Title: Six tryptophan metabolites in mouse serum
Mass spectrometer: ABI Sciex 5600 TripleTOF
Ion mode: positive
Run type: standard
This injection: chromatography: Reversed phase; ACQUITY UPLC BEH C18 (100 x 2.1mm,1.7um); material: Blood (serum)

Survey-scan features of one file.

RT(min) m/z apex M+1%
7.73 178.1237 4.2e1 -
7.77 258.8857 7.7e1 -
7.81 280.0958 1.1e2 -
7.81 355.1109 8.0e1 -
7.81 161.0134 7.5e1 -
7.81 309.1334 7.1e1 -
7.81 245.8913 6.3e1 -
7.81 262.8558 4.5e1 -
7.81 206.1019 3.7e1 -
7.86 218.2114 4.7e2 -
7.86 257.1375 1.8e2 -
7.86 263.8994 6.5e1 -
7.86 295.8541 6.2e1 -
7.86 69.0136 4.2e1 -
7.90 55.0082 2.1e2 -
7.90 179.1049 8.6e1 -
7.90 207.1004 8.2e1 -
7.90 221.1156 4.8e1 -
7.90 237.1087 4.6e1 -
7.90 181.9265 4.0e1 -
7.90 120.9689 2.6e1 -
7.94 370.8311 4.1e1 -
7.99 321.1308 5.6e2 -
7.99 305.1563 7.2e1 -
7.99 204.0972 6.7e1 -
8.03 329.1556 2.1e2 20
8.03 221.1548 5.3e1 -
8.07 161.0958 2.0e2 -
8.07 358.2015 1.5e2 -
8.07 235.1301 1.1e2 -
8.07 125.9856 9.7e1 -
8.07 183.0755 9.2e1 -
8.07 284.8355 6.8e1 -
8.07 256.0815 6.5e1 -
8.07 53.9382 5.1e1 -
8.07 185.9245 3.8e1 -
8.12 186.2211 6.1e2 -
8.12 71.9289 2.1e2 -
8.12 181.0841 1.8e2 -
8.12 126.9593 1.7e2 -
8.12 341.0957 1.6e2 -
8.12 303.8856 1.3e2 -
8.12 227.1270 7.9e1 -
8.12 109.1021 7.5e1 -
8.12 226.9542 7.2e1 -
8.16 684.9539 1.6e2 -
8.16 371.3159 1.5e2 -
8.16 387.8477 1.4e2 -
8.16 437.2349 1.4e2 -
8.16 327.0802 1.4e2 -
8.16 239.1606 1.2e2 -
8.16 351.1037 1.2e2 -
8.16 223.1308 1.1e2 -
8.16 209.1163 9.7e1 -
8.16 393.2096 9.5e1 -
8.16 211.1313 7.0e1 -
8.16 310.1125 6.8e1 -
8.16 52.0055 5.5e1 -
8.16 59.0487 5.5e1 -
8.16 56.0493 5.4e1 -
8.20 138.9775 6.8e1 -
8.20 348.8863 6.8e1 -
8.20 186.9819 4.3e1 -
8.20 276.1683 4.3e1 -
8.25 233.0784 3.4e2 -
8.25 236.1677 2.7e2 -
8.25 285.1305 9.8e1 -
8.25 125.9632 9.0e1 -
8.25 371.1023 8.4e1 -
8.25 225.9132 7.6e1 -
8.25 151.1107 7.6e1 -
8.25 193.1178 6.6e1 -
8.25 123.0968 5.8e1 -
8.25 197.1153 5.8e1 -
8.25 144.0670 4.6e1 -
8.29 199.1311 5.7e1 -
8.29 610.1837 5.3e1 -
8.29 213.1453 3.8e1 -
8.33 295.1526 1.4e2 -
8.33 237.1097 1.4e2 -
8.33 209.9429 6.0e1 -
8.38 202.2161 9.6e2 -
8.38 207.1010 5.0e1 -
8.38 314.1489 4.9e1 -
8.42 165.0886 5.4e1 -
8.42 267.1216 4.7e1 -
8.42 74.0597 3.9e1 -
8.46 373.1812 2.3e2 -
8.46 333.1382 1.3e2 -
8.46 313.9067 8.3e1 -
8.46 258.8859 7.1e1 -
8.46 293.1340 6.9e1 -
8.46 239.1269 6.0e1 -
8.46 158.0971 5.4e1 -
8.46 256.0771 5.3e1 -
8.46 157.9655 5.2e1 -
8.46 221.1161 5.1e1 -
8.46 288.9213 4.6e1 -
8.46 141.0903 4.6e1 -
8.46 369.1917 4.1e1 -
8.46 179.0682 3.0e1 -
8.51 309.1299 1.4e2 -
8.51 760.5814 1.2e2 -
8.51 305.1564 1.1e2 -
8.51 128.1065 1.1e2 -
8.51 191.9326 1.0e2 -
8.51 211.0953 9.2e1 -
8.51 295.8505 9.0e1 -
8.51 235.0952 8.8e1 -
8.51 386.1552 8.2e1 -
8.51 102.0914 7.2e1 -
8.51 225.9150 7.1e1 -
8.51 323.1468 7.1e1 -
8.51 157.0831 5.7e1 -
8.51 121.0642 5.3e1 -
8.51 139.0756 3.7e1 -
8.55 273.1657 7.5e1 -
8.55 253.9081 7.2e1 -
8.55 215.0877 6.4e1 -
8.55 178.1223 4.5e1 -
8.59 329.1595 9.1e1 -
8.59 219.1746 4.9e1 -
8.59 135.9260 4.5e1 -
8.63 193.1230 7.3e1 -
8.63 253.1045 4.2e1 -
8.68 331.2089 6.8e2 30
8.68 160.9643 3.9e1 -
8.68 238.1145 3.1e1 -
8.72 56.0115 1.8e2 -
8.72 251.1261 1.4e2 -
8.72 171.9921 1.3e2 -
8.72 329.1925 8.8e1 -
8.72 307.8604 8.2e1 -
8.72 123.1165 5.9e1 -
8.72 243.8866 5.2e1 -
8.76 184.1149 6.1e2 -
8.76 255.0589 2.9e2 -
8.76 89.9393 2.8e2 -
8.76 225.1113 2.5e2 -
8.76 191.1042 2.4e2 -
8.76 133.9283 2.2e2 -
8.76 417.2045 1.7e2 -
8.76 211.1328 1.4e2 -
8.76 205.0849 1.3e2 -
8.76 61.0078 9.5e1 -
8.76 436.3457 9.2e1 -
8.76 209.0775 8.0e1 -
8.76 385.3105 7.8e1 -
8.76 148.9324 7.2e1 -
8.76 384.2472 4.3e1 -
8.81 130.9659 1.1e3 -
8.81 363.0756 2.5e2 -
8.81 392.2881 2.3e2 -
8.81 156.0420 2.2e2 -
8.81 77.3430 1.8e2 -
8.81 128.9691 1.6e2 -
8.81 277.1041 1.6e2 -
8.81 301.1632 1.2e2 -
8.81 134.0803 1.0e2 -
8.81 359.2022 8.0e1 -
8.81 101.9640 7.7e1 -
8.81 125.0944 7.6e1 -
8.81 219.8968 6.3e1 -
8.81 265.1789 5.5e1 -
8.81 150.9293 4.7e1 -
8.85 140.0676 7.1e2 13
8.85 257.1452 1.8e2 -
8.85 62.8662 1.5e2 -
8.85 184.9841 1.3e2 -
8.85 53.8442 1.3e2 -
8.85 281.1363 8.9e1 -
8.85 253.1428 7.2e1 -
8.85 137.9634 6.5e1 -
8.85 153.0913 5.7e1 -
8.85 56.0488 4.5e1 -
8.85 184.8852 3.7e1 -
8.89 145.9537 1.7e2 -
8.89 275.8888 1.4e2 -
8.89 437.2324 1.3e2 -
8.89 253.9102 9.9e1 -
8.89 205.0873 9.9e1 -
8.89 183.0665 8.4e1 -
8.89 79.9965 7.4e1 -
8.89 185.9218 7.1e1 -
8.89 59.0492 4.8e1 -
8.94 253.1788 8.1e1 -
8.94 178.1215 4.6e1 -
8.98 341.0942 1.9e2 -
8.98 261.1294 1.4e2 -
8.98 327.0770 8.6e1 -
8.98 310.1138 7.1e1 -
8.98 117.9590 6.6e1 -
8.98 286.9216 6.2e1 -
8.98 131.1177 5.5e1 -
8.98 207.1361 4.8e1 -
8.98 132.9623 3.8e1 -
9.02 417.1638 5.0e2 -
9.02 181.0847 1.9e2 -
9.02 293.1393 1.8e2 -
9.02 229.1421 1.7e2 -
9.02 209.9421 1.6e2 -
9.02 439.1481 1.6e2 -
9.02 301.1402 1.4e2 -
9.02 610.1784 1.2e2 -
9.02 234.0962 1.1e2 -
9.02 313.8835 1.1e2 -
9.02 255.1189 7.9e1 -
9.02 94.9646 7.7e1 -
9.02 342.0967 7.3e1 -
9.02 165.0897 6.3e1 -
9.02 139.9860 5.8e1 -
9.02 75.0431 3.9e1 -
9.07 141.0912 4.7e1 -
9.07 215.1255 4.7e1 -
9.07 69.0110 3.3e1 -
9.11 129.0539 6.3e1 -
9.11 215.0891 5.0e1 -
9.11 155.1075 4.8e1 -
9.11 91.5041 3.5e1 -
9.11 226.9130 2.6e1 -
9.15 361.2346 1.5e2 -
9.15 371.3162 1.4e2 -
9.15 158.0946 1.0e2 -
9.15 275.1592 9.1e1 -
9.15 204.0984 8.7e1 -
9.15 265.1747 7.3e1 -
9.15 239.1254 6.3e1 -
9.15 323.1456 5.3e1 -
9.15 142.9636 4.8e1 -
9.15 72.0805 4.1e1 -
9.15 56.9642 3.4e1 -
9.20 222.1470 1.2e2 -
9.20 219.1744 6.6e1 -
9.20 179.1058 5.3e1 -
9.20 419.3150 3.2e1 -
9.24 350.0668 1.3e2 -
9.24 356.2804 8.2e1 -
9.24 212.8808 5.5e1 -
9.24 301.0757 5.3e1 -
9.24 69.0447 3.8e1 -
9.28 223.0958 6.9e1 -
9.28 206.1041 4.0e1 -
9.37 257.1479 1.6e2 -
9.37 309.1311 1.5e2 -
9.37 349.1837 1.1e2 -
9.37 241.8835 1.1e2 -
9.37 238.1127 6.9e1 -
9.37 136.0624 6.8e1 -
9.37 313.9069 6.8e1 -
9.41 190.9328 3.3e2 -
9.41 221.1530 1.7e2 -
9.41 72.9366 1.7e2 -
9.41 336.1310 1.6e2 -
9.41 311.1442 1.5e2 -
9.41 154.9657 1.3e2 -
9.41 169.1211 1.1e2 -
9.41 228.0849 9.3e1 -
9.41 129.0514 8.8e1 -
9.41 140.9931 7.3e1 -
9.41 313.8796 7.3e1 -
9.41 538.1622 7.2e1 -
9.41 225.9123 6.3e1 -
9.41 91.0542 5.9e1 -
9.41 181.1219 5.5e1 -
9.41 169.0840 5.4e1 -
9.45 279.0931 2.2e2 -
9.45 393.2965 1.5e2 -
9.45 269.1363 1.1e2 -
9.45 365.1937 9.3e1 -
9.45 221.1160 6.4e1 -
9.50 194.1174 2.0e2 -
9.50 243.8833 1.9e2 -
9.50 303.8851 1.6e2 -
9.50 249.1101 1.2e2 -
9.50 77.3425 1.0e2 -
9.50 84.4974 4.5e1 -
9.54 162.0757 3.7e2 -
9.54 329.1552 1.8e2 -
9.54 249.1819 1.5e2 -
9.54 125.9632 1.1e2 -
9.54 62.8660 1.0e2 -
9.54 331.8819 9.5e1 -
9.58 359.2036 6.6e1 -
9.63 315.1773 2.5e2 -
9.63 55.0097 1.9e2 -
9.63 356.2783 1.4e2 -
9.63 437.2300 1.2e2 -
9.63 279.1176 1.1e2 -
9.63 135.9257 8.8e1 -
9.63 349.1858 8.2e1 -
9.63 307.1869 7.4e1 -
9.63 337.1645 4.7e1 -
9.67 313.1438 4.5e2 -
9.67 348.8888 2.8e2 -
9.67 235.1309 2.8e2 -
9.67 184.9850 1.8e2 -
9.67 225.1089 1.6e2 -
9.67 114.0895 1.4e2 -
9.67 235.1686 1.2e2 -
9.67 323.1454 9.5e1 -
9.67 307.8629 7.4e1 -
9.67 211.0948 6.2e1 -
9.67 207.0977 6.1e1 -
9.67 333.1428 5.8e1 -
9.67 56.1544 5.6e1 -
9.67 80.0493 5.2e1 -
9.67 259.1144 5.1e1 -
9.67 201.0723 4.5e1 -
9.67 193.9166 4.4e1 -
9.71 183.1354 2.9e2 -
9.76 253.1046 1.5e2 -
9.76 236.1666 1.3e2 -
9.76 293.1386 1.1e2 -
9.76 275.1650 1.1e2 -
9.76 536.1659 9.4e1 -
9.76 544.3383 9.4e1 -
9.76 351.1002 8.9e1 -
9.76 139.1111 8.2e1 -
9.76 136.0620 7.5e1 -
9.76 327.0783 7.3e1 -
9.76 350.0698 7.2e1 -
9.76 265.1780 6.6e1 -
9.76 241.2514 4.9e1 -
9.76 273.1072 3.9e1 -
9.80 221.1530 7.7e1 -
9.80 227.1244 6.1e1 -
9.80 234.0984 5.5e1 -
9.80 72.0805 4.0e1 -
9.84 385.3140 4.0e1 -
9.84 237.9400 3.7e1 -
9.89 163.0773 9.7e1 -
9.89 199.1323 5.6e1 -
9.89 235.0946 3.6e1 -
9.93 369.1888 7.1e1 -
9.93 325.1624 4.7e1 -
9.93 521.3421 3.8e1 -
9.97 193.0838 4.9e1 -
10.02 389.2505 5.1e2 27
10.02 311.1486 1.0e2 -
10.02 179.0682 7.9e1 -
10.02 101.9634 6.7e1 -
10.02 209.1145 5.3e1 -
10.02 127.9624 4.8e1 -
10.02 83.0600 3.7e1 -
10.06 191.1278 5.6e2 -
10.06 262.0491 3.5e2 -
10.06 73.0277 2.3e2 -
10.06 499.2031 2.1e2 -
10.06 832.5790 1.0e2 -
10.06 209.9428 5.5e1 -
10.10 81.9372 1.4e2 -
10.10 332.0973 1.3e2 -
10.10 307.1911 1.3e2 -
10.10 137.9651 1.2e2 -
10.10 177.9127 1.2e2 -
10.10 293.8563 1.0e2 -
10.10 129.0518 9.5e1 -
10.10 271.1503 8.8e1 -
10.10 307.1538 7.1e1 -
10.10 153.1267 4.5e1 -
10.10 52.0056 4.2e1 -
10.15 808.5796 2.4e2 -
10.15 417.1670 2.3e2 -
10.15 53.8441 2.2e2 -
10.15 313.9029 1.8e2 -
10.15 258.8858 1.8e2 -
10.15 197.0788 1.4e2 -
10.15 361.2353 1.3e2 -
10.15 215.0912 1.2e2 -
10.15 151.1115 1.2e2 -
10.15 285.8831 1.1e2 -
10.15 370.8339 1.1e2 -
10.15 195.1377 9.8e1 -
10.15 179.1051 9.4e1 -
10.15 273.1684 9.2e1 -
10.15 253.9085 7.9e1 -
10.15 125.9850 7.8e1 -
10.15 121.0650 7.7e1 -
10.15 139.9868 6.6e1 -
10.15 79.9970 5.8e1 -
10.19 241.1775 4.2e2 -
10.19 403.1870 3.2e2 -
10.19 345.1481 2.3e2 -
10.19 61.0393 2.2e2 -
10.19 114.9705 1.9e2 -
10.19 171.0994 1.9e2 -
10.19 195.1023 1.6e2 -
10.19 193.1213 1.1e2 -
10.23 425.1674 4.1e2 -
10.23 193.1584 1.7e2 -
10.23 233.1509 1.3e2 -
10.23 283.1516 1.2e2 -
10.23 373.2178 6.7e1 -
10.23 169.1223 5.7e1 -
10.28 367.1715 9.5e1 -
10.28 371.1018 8.1e1 -
10.32 413.2636 6.4e2 17
10.32 131.9655 1.9e2 -
10.32 285.1308 1.4e2 -
10.32 356.2816 1.1e2 -
